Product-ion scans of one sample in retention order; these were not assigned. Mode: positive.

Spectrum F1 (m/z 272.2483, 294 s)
91.050 / 5
224.234 / 12
225.248 / 17
246.153 / 6
246.236 / 1
248.135 / 1
252.943 / 6
254.247 / 100
255.249 / 18
256.247 / 3

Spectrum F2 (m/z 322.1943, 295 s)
87.045 / 3
140.037 / 100
142.035 / 4
187.104 / 4
195.101 / 4
233.079 / 4
255.099 / 3
275.898 / 3
290.897 / 4
296.026 / 3

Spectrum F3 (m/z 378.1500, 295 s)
242.209 / 16
261.136 / 17
285.198 / 15
290.249 / 16
319.887 / 24
332.885 / 18
360.150 / 100
360.267 / 16
362.177 / 15
367.033 / 19

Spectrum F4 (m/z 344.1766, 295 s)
112.989 / 21
162.019 / 100
225.041 / 19
240.235 / 23
254.871 / 18
260.115 / 26
263.072 / 18
326.170 / 22
336.886 / 21
342.156 / 29

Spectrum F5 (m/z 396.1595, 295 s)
179.065 / 17
240.234 / 15
267.194 / 14
353.869 / 15
360.148 / 21
363.841 / 13
376.199 / 14
378.165 / 100
394.134 / 13
394.299 / 24

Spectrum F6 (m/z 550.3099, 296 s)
133.081 / 100
157.986 / 82
177.116 / 68
181.088 / 68
207.132 / 79
221.138 / 68
376.427 / 72
526.984 / 99
547.356 / 67
548.644 / 69

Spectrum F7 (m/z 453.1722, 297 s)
185.940 / 79
189.123 / 85
264.946 / 91
309.085 / 68
319.111 / 68
375.857 / 78
390.119 / 69
395.238 / 74
408.209 / 69
451.232 / 100

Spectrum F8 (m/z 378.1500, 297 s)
216.901 / 56
223.135 / 40
231.997 / 36
240.235 / 37
288.836 / 50
330.375 / 52
341.121 / 51
342.053 / 46
344.661 / 54
360.146 / 100

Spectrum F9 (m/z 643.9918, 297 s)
133.090 / 100
221.136 / 31
260.053 / 27
283.179 / 28
286.804 / 43
457.851 / 31
467.865 / 29
469.789 / 30
515.834 / 36
586.749 / 30

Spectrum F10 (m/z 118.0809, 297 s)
100.023 / 100

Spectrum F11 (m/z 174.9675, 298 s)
129.861 / 21
130.038 / 100

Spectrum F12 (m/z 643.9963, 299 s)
133.085 / 100
145.101 / 34
230.015 / 33
236.162 / 33
239.147 / 59
357.253 / 37
452.770 / 33
488.810 / 36
524.789 / 39
578.324 / 32

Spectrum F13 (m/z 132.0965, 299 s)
101.991 / 11
113.963 / 100
115.964 / 49

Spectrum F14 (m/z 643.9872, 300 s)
89.059 / 73
124.078 / 47
131.073 / 46
133.089 / 89
155.092 / 45
177.116 / 100
380.713 / 48
536.269 / 46
544.815 / 46
564.067 / 45

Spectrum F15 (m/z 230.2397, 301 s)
170.957 / 66
212.237 / 100
213.082 / 50
217.843 / 36
228.266 / 77

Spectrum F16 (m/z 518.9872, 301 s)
107.067 / 23
133.085 / 100
136.919 / 23
147.100 / 39
177.115 / 50
414.792 / 19
498.496 / 23
500.494 / 23
507.501 / 75
508.004 / 26

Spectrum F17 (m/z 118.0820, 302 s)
99.949 / 100

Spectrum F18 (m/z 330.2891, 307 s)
119.076 / 44
254.243 / 100
264.269 / 58
274.247 / 70
284.004 / 52
294.274 / 66
295.276 / 74
312.288 / 99
313.391 / 49
330.293 / 76

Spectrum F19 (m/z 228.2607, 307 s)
127.071 / 76
189.118 / 31
192.953 / 51
194.904 / 69
203.996 / 75
209.957 / 92
217.096 / 100
224.879 / 15

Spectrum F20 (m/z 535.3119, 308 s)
80.052 / 18
89.059 / 100
117.088 / 25
133.084 / 68
157.085 / 15
177.110 / 64
239.144 / 24
279.032 / 15
305.289 / 17
376.312 / 15

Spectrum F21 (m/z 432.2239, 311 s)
119.085 / 100
120.090 / 9
129.052 / 6
135.080 / 26
281.138 / 16
298.274 / 7
300.107 / 7
415.210 / 57
416.209 / 14
417.222 / 5

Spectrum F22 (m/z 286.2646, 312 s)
96.078 / 4
106.088 / 6
176.975 / 3
228.083 / 7
231.088 / 4
266.951 / 5
268.265 / 100
269.266 / 11
270.276 / 5
277.121 / 4

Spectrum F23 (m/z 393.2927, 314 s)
126.049 / 36
231.844 / 47
268.259 / 55
290.239 / 64
335.303 / 100
335.350 / 44
361.873 / 38
370.192 / 41
375.894 / 57
386.474 / 60

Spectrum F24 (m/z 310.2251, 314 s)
99.042 / 72
177.119 / 70
183.136 / 60
187.040 / 64
197.122 / 73
249.106 / 59
272.880 / 72
293.914 / 91
298.928 / 77
300.154 / 100

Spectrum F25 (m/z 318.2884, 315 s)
156.047 / 49
205.050 / 48
241.943 / 61
249.908 / 48
259.045 / 51
290.894 / 42
300.288 / 100
300.898 / 41
302.288 / 41
316.333 / 50

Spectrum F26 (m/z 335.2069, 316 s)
117.075 / 100
140.040 / 45
187.057 / 52
238.871 / 67
256.935 / 48
260.912 / 98
318.901 / 53
319.397 / 95
327.882 / 72
333.259 / 58

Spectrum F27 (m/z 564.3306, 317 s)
89.059 / 45
103.076 / 66
117.086 / 54
133.084 / 100
147.101 / 55
161.122 / 51
177.116 / 44
223.151 / 44
561.868 / 46
562.378 / 81

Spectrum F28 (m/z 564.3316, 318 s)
117.094 / 67
131.102 / 32
133.089 / 35
199.089 / 31
289.168 / 30
382.245 / 31
446.259 / 30
454.857 / 33
561.876 / 47
562.377 / 100

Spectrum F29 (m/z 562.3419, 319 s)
85.063 / 31
89.057 / 67
103.075 / 56
133.085 / 100
177.108 / 50
191.122 / 52
219.155 / 37
239.145 / 36
343.210 / 32
519.488 / 39

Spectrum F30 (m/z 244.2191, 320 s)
123.986 / 19
184.986 / 25
197.002 / 43
201.924 / 9
207.128 / 52
226.173 / 26
227.203 / 100
229.202 / 42
231.062 / 8

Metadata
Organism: Homo sapiens
MS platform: maXis
Clinical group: healthy
Method: C18 reverse phase, ESI positive, maXis
Material: facial skin swab
Extract: ethanol-water 1:1
Data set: Shiseido skin samples
